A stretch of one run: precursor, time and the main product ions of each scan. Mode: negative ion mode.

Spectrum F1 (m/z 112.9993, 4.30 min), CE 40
strong (>30%): 68.9958 112.9994

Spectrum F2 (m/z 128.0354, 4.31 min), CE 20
strong (>30%): 128.0356
weak (<5%): 51.3774 55.9561 123.6240

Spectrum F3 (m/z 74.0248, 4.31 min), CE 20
strong (>30%): 74.0247
weak (<5%): 54.4072

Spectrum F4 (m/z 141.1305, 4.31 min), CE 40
strong (>30%): 59.0139

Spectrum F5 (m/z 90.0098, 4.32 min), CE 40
strong (>30%): 90.0098
medium (5-30%): 74.3711 87.9795

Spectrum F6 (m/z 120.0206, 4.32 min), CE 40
strong (>30%): 93.0207
medium (5-30%): 66.0098
weak (<5%): 79.9573

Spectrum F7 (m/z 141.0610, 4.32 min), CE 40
strong (>30%): 59.0139

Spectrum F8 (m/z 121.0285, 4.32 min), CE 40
strong (>30%): 94.0243 121.0285
medium (5-30%): 93.0207 94.0176

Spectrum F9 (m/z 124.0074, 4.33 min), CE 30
strong (>30%): 79.9574 124.0076

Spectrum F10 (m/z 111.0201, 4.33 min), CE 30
strong (>30%): 111.0203
medium (5-30%): 84.3646

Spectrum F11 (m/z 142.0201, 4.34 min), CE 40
strong (>30%): 59.0139 61.0181
medium (5-30%): 60.0172
weak (<5%): 61.9884

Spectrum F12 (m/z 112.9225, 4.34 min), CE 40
strong (>30%): 68.9958
medium (5-30%): 57.0342 85.0296 112.9228

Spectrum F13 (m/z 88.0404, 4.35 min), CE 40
strong (>30%): 88.0404
weak (<5%): 88.0616

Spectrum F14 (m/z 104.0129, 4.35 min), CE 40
strong (>30%): 104.0129
medium (5-30%): 65.1630 83.0318 85.9887 89.1369

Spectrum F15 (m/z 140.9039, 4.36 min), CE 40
strong (>30%): 59.0138

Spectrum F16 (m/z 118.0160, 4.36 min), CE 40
strong (>30%): 74.0247
medium (5-30%): 72.0091 118.0157
weak (<5%): 90.0097

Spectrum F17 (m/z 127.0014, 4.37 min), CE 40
strong (>30%): 59.0139
weak (<5%): 103.8833 127.0014

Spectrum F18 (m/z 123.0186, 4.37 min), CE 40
strong (>30%): 123.0193
medium (5-30%): 60.1839 67.2941 70.5410 70.7173 79.9221 105.6990

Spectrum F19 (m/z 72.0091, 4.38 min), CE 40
strong (>30%): 72.0092

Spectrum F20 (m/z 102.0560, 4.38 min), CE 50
strong (>30%): 69.2782 88.9687 89.9812 102.0561

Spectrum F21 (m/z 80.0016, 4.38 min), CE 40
strong (>30%): 80.0017
weak (<5%): 79.9574

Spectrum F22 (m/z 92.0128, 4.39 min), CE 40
strong (>30%): 65.0145 66.0098
medium (5-30%): 51.2145 54.4086 60.4140 65.5404 73.6078

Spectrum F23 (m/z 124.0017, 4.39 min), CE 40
strong (>30%): 79.9574
medium (5-30%): 59.0140 94.0303 103.8809

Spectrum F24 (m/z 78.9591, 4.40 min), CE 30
strong (>30%): 78.9591 79.0177
medium (5-30%): 78.9195

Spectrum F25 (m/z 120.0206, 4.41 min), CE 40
strong (>30%): 93.0207
medium (5-30%): 66.0098
weak (<5%): 61.9883 77.9698 79.9573

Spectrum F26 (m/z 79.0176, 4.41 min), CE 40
strong (>30%): 79.0174
medium (5-30%): 51.1425 58.4403 65.9391

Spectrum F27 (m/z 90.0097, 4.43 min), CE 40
strong (>30%): 90.0099
medium (5-30%): 56.3893 67.5519

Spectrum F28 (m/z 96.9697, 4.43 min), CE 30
strong (>30%): 59.0140 78.9592 96.9696
medium (5-30%): 54.9330

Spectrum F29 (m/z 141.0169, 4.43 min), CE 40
strong (>30%): 59.0139 61.0181
medium (5-30%): 60.0173 61.9885

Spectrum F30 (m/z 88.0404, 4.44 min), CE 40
strong (>30%): 88.0404
weak (<5%): 71.0135

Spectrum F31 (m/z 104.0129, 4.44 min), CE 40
strong (>30%): 104.0130
medium (5-30%): 61.9884

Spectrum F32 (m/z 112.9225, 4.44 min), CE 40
strong (>30%): 68.9958
medium (5-30%): 57.0348 85.0296 112.9232

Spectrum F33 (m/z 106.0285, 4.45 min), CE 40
strong (>30%): 65.0146 79.0177 106.0285
medium (5-30%): 61.8844

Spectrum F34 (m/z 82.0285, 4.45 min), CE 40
strong (>30%): 82.0284
medium (5-30%): 55.8184 56.5717 59.0306 59.6499 60.3951 65.2401

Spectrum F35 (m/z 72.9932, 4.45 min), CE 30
strong (>30%): 57.0440 59.2164 62.2365 72.9932

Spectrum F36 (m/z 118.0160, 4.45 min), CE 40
strong (>30%): 74.0247
medium (5-30%): 72.0091 118.0157
weak (<5%): 90.0098

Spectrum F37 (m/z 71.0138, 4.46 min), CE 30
strong (>30%): 71.0139
medium (5-30%): 58.5129

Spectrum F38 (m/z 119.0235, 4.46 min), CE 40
strong (>30%): 76.9701
medium (5-30%): 60.9752 66.0098 74.0248 75.0282 94.9807 101.0065 117.0011
weak (<5%): 59.0140 93.0208

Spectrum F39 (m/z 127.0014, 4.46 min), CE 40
strong (>30%): 59.0139
weak (<5%): 79.4684

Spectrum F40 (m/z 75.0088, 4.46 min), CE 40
strong (>30%): 75.0088

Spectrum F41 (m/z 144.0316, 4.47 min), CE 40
strong (>30%): 61.9884
medium (5-30%): 144.0319

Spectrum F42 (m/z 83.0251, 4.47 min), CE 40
strong (>30%): 83.0252
medium (5-30%): 53.9513 68.0019

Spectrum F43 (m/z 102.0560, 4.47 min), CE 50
strong (>30%): 61.9885 62.0771

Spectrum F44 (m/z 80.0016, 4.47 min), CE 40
strong (>30%): 80.0016
weak (<5%): 67.6696

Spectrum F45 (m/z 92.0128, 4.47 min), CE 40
strong (>30%): 65.0146 66.0099
medium (5-30%): 63.6212

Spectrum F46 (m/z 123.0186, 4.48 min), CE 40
strong (>30%): 123.0193
medium (5-30%): 59.9442

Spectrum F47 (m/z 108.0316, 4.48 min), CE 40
strong (>30%): 66.0098 108.0318
medium (5-30%): 52.2310 56.6718 80.4998

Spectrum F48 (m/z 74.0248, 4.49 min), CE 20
strong (>30%): 74.0248

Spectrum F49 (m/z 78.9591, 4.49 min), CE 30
strong (>30%): 78.9592
medium (5-30%): 73.5893

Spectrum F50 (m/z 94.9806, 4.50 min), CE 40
strong (>30%): 76.9701 94.9807
medium (5-30%): 55.0560

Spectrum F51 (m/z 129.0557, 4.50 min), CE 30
strong (>30%): 128.9016 129.0388 129.0564

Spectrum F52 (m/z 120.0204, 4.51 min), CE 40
strong (>30%): 93.0207
medium (5-30%): 61.9884 66.0098 76.9701 77.9695 79.9574
weak (<5%): 65.0146

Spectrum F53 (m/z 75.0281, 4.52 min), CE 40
strong (>30%): 75.0281
medium (5-30%): 75.0090 75.0219
weak (<5%): 74.0247

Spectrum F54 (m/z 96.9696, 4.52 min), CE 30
strong (>30%): 78.9593 96.9699
medium (5-30%): 59.0141 78.9653

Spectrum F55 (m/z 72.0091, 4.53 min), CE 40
strong (>30%): 72.0091

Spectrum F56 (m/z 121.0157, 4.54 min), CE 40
strong (>30%): 121.0155
medium (5-30%): 78.9671 93.0208 94.0177 94.0243
weak (<5%): 66.0098

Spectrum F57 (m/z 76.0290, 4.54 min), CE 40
strong (>30%): 76.0290
weak (<5%): 50.4459 65.6533

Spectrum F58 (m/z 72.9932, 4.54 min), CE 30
strong (>30%): 72.9931
medium (5-30%): 58.5680 59.8078

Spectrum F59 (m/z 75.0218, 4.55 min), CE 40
strong (>30%): 75.0219
weak (<5%): 72.9932

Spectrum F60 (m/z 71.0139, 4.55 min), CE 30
strong (>30%): 71.0139

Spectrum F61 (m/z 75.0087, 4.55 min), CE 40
strong (>30%): 75.0280
medium (5-30%): 75.0089 75.0219
weak (<5%): 74.0246

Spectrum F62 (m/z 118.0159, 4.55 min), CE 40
strong (>30%): 74.0248
medium (5-30%): 72.0091
weak (<5%): 90.0099 118.0158

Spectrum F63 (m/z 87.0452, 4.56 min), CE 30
strong (>30%): 59.0140 87.0451

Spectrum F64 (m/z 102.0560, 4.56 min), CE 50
strong (>30%): 61.9884
medium (5-30%): 102.0562

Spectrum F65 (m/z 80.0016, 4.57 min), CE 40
strong (>30%): 80.0017
medium (5-30%): 79.9575

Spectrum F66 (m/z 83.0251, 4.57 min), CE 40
strong (>30%): 83.0251
medium (5-30%): 68.0017
weak (<5%): 52.2916 62.8454

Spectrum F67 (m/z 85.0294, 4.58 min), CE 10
strong (>30%): 57.9935 85.0296

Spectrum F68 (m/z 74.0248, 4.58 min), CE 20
strong (>30%): 74.0248

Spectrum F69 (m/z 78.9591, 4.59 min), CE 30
strong (>30%): 78.9591
medium (5-30%): 54.2101 65.8691

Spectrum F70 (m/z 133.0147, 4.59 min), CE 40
strong (>30%): 62.9588 66.0098 70.0411 71.0139 115.0041 133.0153

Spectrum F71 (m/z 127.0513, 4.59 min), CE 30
strong (>30%): 57.4021

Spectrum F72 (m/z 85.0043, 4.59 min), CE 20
strong (>30%): 54.4094

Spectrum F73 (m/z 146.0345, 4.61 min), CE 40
strong (>30%): 61.9884 128.0554
medium (5-30%): 66.0098 74.0249 85.0490 110.0446 118.0164 119.0239 129.0395 146.0363

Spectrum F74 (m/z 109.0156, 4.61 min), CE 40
strong (>30%): 109.0158
medium (5-30%): 51.0788 66.0099 67.0304 86.0396 97.0579 102.0195

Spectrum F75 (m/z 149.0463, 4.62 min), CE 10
strong (>30%): 61.9884 63.9926 149.0470

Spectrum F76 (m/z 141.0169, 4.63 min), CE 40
strong (>30%): 59.0139 61.0181
medium (5-30%): 60.0172 61.9885

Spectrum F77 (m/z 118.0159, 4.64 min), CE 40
strong (>30%): 74.0248
medium (5-30%): 90.0098 118.0158
weak (<5%): 66.0100 72.0092 100.9260

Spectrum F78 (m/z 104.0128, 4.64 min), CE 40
strong (>30%): 61.9884 104.0130
medium (5-30%): 74.0249 93.9169
weak (<5%): 59.0365

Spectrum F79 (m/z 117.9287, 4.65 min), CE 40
strong (>30%): 74.0249
medium (5-30%): 72.0092 117.9289
weak (<5%): 90.0098 100.9259

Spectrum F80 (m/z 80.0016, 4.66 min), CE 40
strong (>30%): 80.0017
weak (<5%): 79.9576

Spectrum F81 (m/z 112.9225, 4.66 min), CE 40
strong (>30%): 68.9958
medium (5-30%): 112.9228
weak (<5%): 85.0298

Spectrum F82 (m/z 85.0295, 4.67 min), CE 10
strong (>30%): 57.9935 85.0296

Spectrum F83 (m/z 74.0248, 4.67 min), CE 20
strong (>30%): 74.0248

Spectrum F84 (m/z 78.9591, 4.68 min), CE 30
strong (>30%): 78.9591
weak (<5%): 50.3531

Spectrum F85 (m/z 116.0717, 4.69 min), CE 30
strong (>30%): 116.0718
weak (<5%): 65.0036

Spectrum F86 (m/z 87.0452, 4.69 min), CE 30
strong (>30%): 87.0089 87.0201 87.0451
medium (5-30%): 87.0564

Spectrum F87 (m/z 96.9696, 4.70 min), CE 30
strong (>30%): 78.9591 96.9699

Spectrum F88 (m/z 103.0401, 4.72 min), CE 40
strong (>30%): 74.0248
medium (5-30%): 59.0139 72.0094 76.0069

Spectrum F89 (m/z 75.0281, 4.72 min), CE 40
strong (>30%): 75.0280
medium (5-30%): 53.0094 59.1251 60.5556 65.1864 68.7275 72.9873

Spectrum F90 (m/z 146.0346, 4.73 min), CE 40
strong (>30%): 61.9885 66.0099 146.0352
medium (5-30%): 76.9702 92.0132 118.0165 119.0242

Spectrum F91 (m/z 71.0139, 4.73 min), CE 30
strong (>30%): 71.0139
medium (5-30%): 66.5026

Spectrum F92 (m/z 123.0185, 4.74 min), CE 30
strong (>30%): 79.9573 81.3808 94.0300

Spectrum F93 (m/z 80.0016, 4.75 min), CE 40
strong (>30%): 80.0016
weak (<5%): 59.8935 65.0666

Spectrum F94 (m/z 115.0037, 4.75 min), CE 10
strong (>30%): 71.0142

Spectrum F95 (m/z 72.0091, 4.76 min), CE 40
strong (>30%): 72.0091
weak (<5%): 69.0303

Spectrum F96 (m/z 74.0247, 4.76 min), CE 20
strong (>30%): 74.0248

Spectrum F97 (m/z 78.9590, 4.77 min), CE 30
strong (>30%): 78.9189 78.9590 79.0177

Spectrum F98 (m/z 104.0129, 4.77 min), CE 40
strong (>30%): 74.0248
weak (<5%): 72.0092 104.0128

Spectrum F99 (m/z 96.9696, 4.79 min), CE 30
strong (>30%): 78.9591 96.9697
medium (5-30%): 69.0347

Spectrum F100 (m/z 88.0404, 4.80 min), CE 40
strong (>30%): 88.0405
weak (<5%): 59.0141

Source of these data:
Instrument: Thermo Orbitrap Exploris 120
Preparation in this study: Cells extracted with cold 80% methanol, sonicated, dried and reconstituted. HILIC (Z-HILIC) LC with Orbitrap Exploris 120, negative ESI, full scan m/z 70-1050 at 120000 resolution, data-dependent MS2.
This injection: run type: pooled QC; material: Tumor cells; chromatography: HILIC; Atlantis Premier BEH Z-HILIC Column (2.1 × 100 mm, 1.7 μm)
Dataset: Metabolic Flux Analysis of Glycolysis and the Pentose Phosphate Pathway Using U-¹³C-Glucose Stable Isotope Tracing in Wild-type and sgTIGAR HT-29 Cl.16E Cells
